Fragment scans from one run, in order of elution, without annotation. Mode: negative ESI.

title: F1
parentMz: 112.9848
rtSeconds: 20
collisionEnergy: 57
data:
- [68.995, 100]

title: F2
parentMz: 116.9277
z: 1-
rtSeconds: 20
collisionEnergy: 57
data:
- [57.960, 4]
- [73.028, 4]
- [99.925, 71]
- [116.928, 100]

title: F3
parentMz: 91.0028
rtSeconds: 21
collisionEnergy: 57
data:
- [56.538, 100]
- [57.802, 97]
- [69.894, 97]

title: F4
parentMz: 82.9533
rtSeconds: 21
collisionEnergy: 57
data:
- [51.119, 1]
- [53.839, 2]
- [62.478, 1]
- [66.958, 12]
- [82.953, 100]

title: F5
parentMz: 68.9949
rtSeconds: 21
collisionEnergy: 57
data:
- [55.641, 3]
- [68.995, 100]

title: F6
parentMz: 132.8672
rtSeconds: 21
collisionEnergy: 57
data:
- [69.810, 5]
- [73.614, 5]
- [95.934, 6]
- [97.102, 5]
- [103.497, 5]
- [125.199, 4]
- [132.867, 100]

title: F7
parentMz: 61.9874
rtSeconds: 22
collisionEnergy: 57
data:
- [50.875, 2]
- [58.919, 2]
- [61.987, 100]

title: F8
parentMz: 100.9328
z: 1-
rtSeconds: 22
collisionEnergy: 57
data:
- [60.917, 71]
- [100.933, 100]

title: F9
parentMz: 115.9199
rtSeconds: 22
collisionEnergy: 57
data:
- [59.973, 10]
- [99.925, 66]
- [112.852, 10]
- [115.920, 100]

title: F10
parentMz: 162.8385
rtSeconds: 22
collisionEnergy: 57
data:
- [77.914, 6]
- [92.995, 9]
- [104.887, 6]
- [118.991, 8]
- [162.839, 100]

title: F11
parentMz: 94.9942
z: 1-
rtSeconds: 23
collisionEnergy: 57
data:
- [60.720, 25]
- [63.126, 27]
- [69.695, 26]
- [94.994, 100]

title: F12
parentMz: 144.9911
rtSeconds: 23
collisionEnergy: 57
data:
- [85.964, 33]
- [86.120, 36]
- [100.953, 42]
- [115.920, 100]

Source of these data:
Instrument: Thermo Q Exactive HF hybrid Orbitrap
Study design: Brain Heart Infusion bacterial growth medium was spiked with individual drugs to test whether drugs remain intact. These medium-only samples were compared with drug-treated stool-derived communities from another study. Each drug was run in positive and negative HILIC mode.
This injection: run type: pooled QC; sample source: bacterial growth media; factor: Pool; chromatography: HILIC; ACQUITY UPLC BEH Amide (150 x 2.1mm,1.7um)
Study: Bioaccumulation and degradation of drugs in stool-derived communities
